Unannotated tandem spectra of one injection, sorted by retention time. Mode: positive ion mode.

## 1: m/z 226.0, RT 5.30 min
   ProductMz    rel. int.
       157.0          100
       139.0           92
       144.5           71
       182.1           70
       221.0           64
       184.5           63
       185.9           58
       101.0           57
       185.0           52
       193.5           52
       217.0           52
        98.0           50
       175.0           48
       211.1           48
       178.9           43
       120.9           42
       135.9           42
        66.5           35

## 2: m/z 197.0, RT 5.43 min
   ProductMz    rel. int.
       175.0          100
       157.0           87
       177.0           46
       108.8           36
       129.0           32
       176.0           30
        51.5           30
        67.8           30
       185.0           30
        98.2           29
       160.9           28
       121.0           27
       139.0           26
       101.0           25
       159.6           24
        65.0           23
       116.9           23
       141.0           23

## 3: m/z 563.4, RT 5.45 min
   ProductMz    rel. int.
       563.4          100
       461.8           20
       466.2           19
       321.8           19
       123.1           15
       133.1           14
       375.4           14
       351.0           13
       388.8           13
       560.4           12
       334.9           12
       320.9           12
       505.4           11
       563.3           10
       485.4           10
       561.3           10
       416.9            9
       563.5            9

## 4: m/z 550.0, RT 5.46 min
   ProductMz    rel. int.
       116.0          100
       533.3           40
       168.1           39
        95.0           36
       403.2           35
       203.1           34
       513.8           34
       248.0           34
       116.0           32
       173.1           32
       335.9           32
       147.0           32
       371.8           32
       467.9           32
       156.0           30
       202.1           30
       445.8           29
       385.9           28

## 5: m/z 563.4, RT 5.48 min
   ProductMz    rel. int.
       563.4          100
       461.9           22
       444.4           21
       529.9           21
       331.9           21
       437.2           21
       410.5           20
       349.4           19
       489.3           19
       447.3           18
       387.5           16
       563.5           16
       110.5           16
       561.3           16
       438.8           15
       370.8           15
       464.9           14
       225.9           14

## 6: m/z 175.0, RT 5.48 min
   ProductMz    rel. int.
       175.0          100
       171.0           70
        69.9           66
       159.1           60
       134.9           56
       116.9           55
       158.1           55
       156.8           49
       157.0           48
       138.9           46
       132.9           43
       141.0           43
        53.5           41
       121.0           36
        92.9           35
       174.9           33
       151.8           31
       160.1           27

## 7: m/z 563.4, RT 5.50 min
   ProductMz    rel. int.
       563.4          100
       389.3           18
       124.1           18
       237.1           17
       257.1           15
       495.9           14
       395.5           14
       227.1           14
       187.0           13
       280.0           12
       561.3           12
       505.8           12
       233.2           11
       363.2           11
       341.2           11
       285.0           10
       383.1           10
       410.8           10

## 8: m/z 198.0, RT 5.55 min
   ProductMz    rel. int.
       138.9          100
       176.0           45
       175.0           40
       157.0           38
       163.5           31
       197.9           26
        80.1           26
       161.5           26
        80.4           25
       141.0           25
        55.5           24
       116.9           24
       139.8           24
        45.6           23
       122.9           23
       140.0           23
       169.1           23
        94.0           22

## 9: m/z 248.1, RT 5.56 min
   ProductMz    rel. int.
       177.9          100
       123.0           63
       150.9           52
       149.1           51
       224.9           44
       103.0           42
       155.9           42
       158.9           37
       211.9           37
       185.9           36
       167.9           35
       201.0           34
       167.9           33
       129.0           31
       235.1           25

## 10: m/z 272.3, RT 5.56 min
   ProductMz    rel. int.
       119.0          100
       219.1           85
       104.1           80
       230.9           66
       111.0           59
       100.1           56
       252.9           56
       156.1           51
       145.1           49
       163.9           48
       203.0           48
       166.9           47
       233.9           47
       134.1           46
       149.5           46
       149.1           45
        56.4           44
       208.9           44

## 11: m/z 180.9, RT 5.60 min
   ProductMz    rel. int.
        98.0          100
       171.0           54
       178.9           48
       118.9           42
       129.0           39
       140.9           37
       111.9           35
       101.0           32
       137.1           32
       132.9           31
       146.1           27
       100.9           25
       168.9           23
       134.9           18
       172.9            4

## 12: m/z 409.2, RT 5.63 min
   ProductMz    rel. int.
       409.2          100
       144.0           10
       316.3           10
       345.3           10
        50.3            9
       155.0            9
       251.9            8
       234.2            8
       367.4            8
       242.9            8
       328.4            8
       323.2            8
        70.3            8
       108.6            7
       326.2            7
        58.3            7
       309.9            7
       336.4            7

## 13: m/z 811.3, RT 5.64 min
   ProductMz    rel. int.
       425.1          100
       426.1           34
       427.1           11
       664.9            5
       603.0            5
       428.1            5
       111.8            4
       141.7            4
       321.1            4
       397.1            4
       272.0            4
       356.5            4
       183.0            4
       215.4            4
       266.8            4
       316.9            4
       371.4            4
        76.3            3

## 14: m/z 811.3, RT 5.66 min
   ProductMz    rel. int.
       425.1          100
       426.1           40
       427.1           22
        98.4            4
       384.9            3
       182.6            3
       428.1            3
       352.9            3
       328.0            3
       229.0            3
        48.2            3
       195.1            3
       270.2            3
       534.3            3
       292.9            2
       333.6            2
       176.4            2
       327.9            2

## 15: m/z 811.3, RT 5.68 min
   ProductMz    rel. int.
       425.1          100
       426.1           46
       427.1           24
       139.0           11
       136.1           11
       151.7            9
       130.5            9
       263.0            9
        97.7            9
       391.1            8
        78.0            8
       410.2            8
       409.2            8
       428.2            8
       524.3            8
       422.3            7
       687.9            7
       278.1            7

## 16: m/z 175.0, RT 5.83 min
   ProductMz    rel. int.
       175.0          100
        57.5           67
        91.1           63
        59.2           59
       159.0           58
       158.0           52
       138.9           51
       156.8           50
       126.0           49
       134.9           48
       146.1           48
       139.0           47
       141.0           47
        99.3           39
       167.0           29
       158.3           25
       135.1           11

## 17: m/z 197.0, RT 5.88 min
   ProductMz    rel. int.
       157.0          100
       159.0           51
       138.9           49
       175.0           48
       192.0           33
       120.9           31
       136.0           29
       139.0           29
        98.0           27
       158.0           27
       166.0           25
       141.0           23
       177.0           22
       121.1           22
       171.0           22
       174.9           20
       160.9           20
       195.0           20

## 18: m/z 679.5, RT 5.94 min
   ProductMz    rel. int.
       679.5          100
       289.9           47
       643.8           39
       506.2           35
       167.1           35
       604.9           34
       630.1           34
       679.5           33
       327.0           31
       530.0           31
       333.6           30
       223.2           29
       560.7           29
       353.2           28
       491.8           28
       504.0           28
       336.9           26
       303.1           25

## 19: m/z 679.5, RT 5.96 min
   ProductMz    rel. int.
       679.5          100
       436.9           29
       377.9           22
       323.9           21
       505.3           20
       346.8           19
       616.7           19
       329.8           18
       188.1           18
       559.7           17
       677.7           16
       290.9           16
       482.9           16
       473.7           14
       644.9           14
       679.3           14
       236.1           14
       634.4           14

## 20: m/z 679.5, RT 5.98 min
   ProductMz    rel. int.
       679.5          100
       197.8           30
       153.1           25
       360.9           24
       504.3           22
       267.1           20
       317.7           18
       435.9           18
       437.2           18
       146.6           18
       219.4           18
       421.5           18
       385.2           17
       467.2           17
       606.7           17
       306.5           16
       125.7           15
       332.2           15

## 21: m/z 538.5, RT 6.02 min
   ProductMz    rel. int.
       105.1          100
       320.5           84
       339.5           58
       395.5           56
       128.4           47
       305.3           46
       248.9           45
       536.3           45
        77.0           44
       321.1           44
       246.9           43
       121.1           42
       171.0           39
       191.1           39
       382.8           36
       249.0           34
       493.9           34
       513.2           34

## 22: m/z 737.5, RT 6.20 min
   ProductMz    rel. int.
       737.5          100
       144.6           34
       581.7           29
       349.2           23
       447.2           22
       501.3           21
       734.5           20
       735.2           20
       348.2           19
       252.9           19
       216.9           18
       437.3           18
       736.0           17
       437.2           17
       393.2           16
       469.3           16
       636.8           16
       456.3           16

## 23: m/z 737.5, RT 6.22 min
   ProductMz    rel. int.
       737.5          100
       502.2           40
       268.8           35
       661.1           32
       582.9           31
       239.1           30
       573.8           30
       437.2           28
       325.1           27
       530.4           26
       576.8           26
       654.7           26
       187.1           24
       593.9           24
       584.7           23
       291.2           22
       737.6           22
       429.1           21

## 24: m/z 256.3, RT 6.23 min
   ProductMz    rel. int.
       198.9          100
       165.5           70
       135.7           68
        99.6           59
       149.9           56
       196.2           53
       157.0           52
       250.9           52
       143.1           49
       183.1           49
       185.0           48
       173.0           47
       155.7           45
       167.9           44
       179.0           43
       256.3           43
       234.9           41
        89.4           37

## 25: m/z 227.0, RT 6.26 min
   ProductMz    rel. int.
       157.0          100
       104.4           64
       105.1           61
       168.9           60
       139.0           59
       138.7           51
       162.0           51
       167.9           51
       196.1           50
       132.0           48
       219.1           48
       182.9           40
       100.0           39
       163.0           38
       166.0           37
        60.6           34
       116.0           34
       185.0           34

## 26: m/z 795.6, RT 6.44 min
   ProductMz    rel. int.
       795.6          100
       657.3           31
       361.2           25
       497.7           23
       178.9           22
       502.8           21
       648.7           21
       792.3           21
       116.0           19
       792.9           18
       619.4           18
       732.7           18
       795.3           18
       781.6           17
       684.6           17
       793.6           16
       795.7           16
       520.8           15

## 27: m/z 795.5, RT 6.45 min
   ProductMz    rel. int.
       795.5          100
       602.7           43
       795.2           41
       618.8           38
       335.5           37
       606.3           36
       662.8           36
       714.7           35
       279.1           34
       275.1           33
       387.2           33
       507.6           31
       762.3           31
       133.0           30
       411.3           29
       631.9           29
       795.8           29
       588.7           28

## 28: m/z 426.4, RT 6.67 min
   ProductMz    rel. int.
       167.1          100
       169.1           60
       264.2           52
       133.1           51
       122.9           50
       192.9           50
       343.9           49
       409.3           46
       350.8           45
       167.1           44
       220.9           44
       193.2           43
       116.4           42
       382.3           42
       273.1           39
       105.6           38
       334.9           37
       231.0           35

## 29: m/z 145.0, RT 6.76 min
   ProductMz    rel. int.
       104.0          100
       134.0           59
        63.5           56
       122.0           54
       109.1           48
       132.0           43

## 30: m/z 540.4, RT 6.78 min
   ProductMz    rel. int.
       283.3          100
       340.3           46
       540.4           29
       284.3           26
       476.1           23
       348.5           22
       167.1           21
       181.1           20
       386.5           19
       145.1           18
       135.0           18
       179.0           18
       404.5           18
       102.1           17
       285.5           17
       418.8           17
       104.5           16
       220.2           16

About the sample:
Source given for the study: Actinomyces
Instrument: maXis
Study: ICBG Stuffs Upload
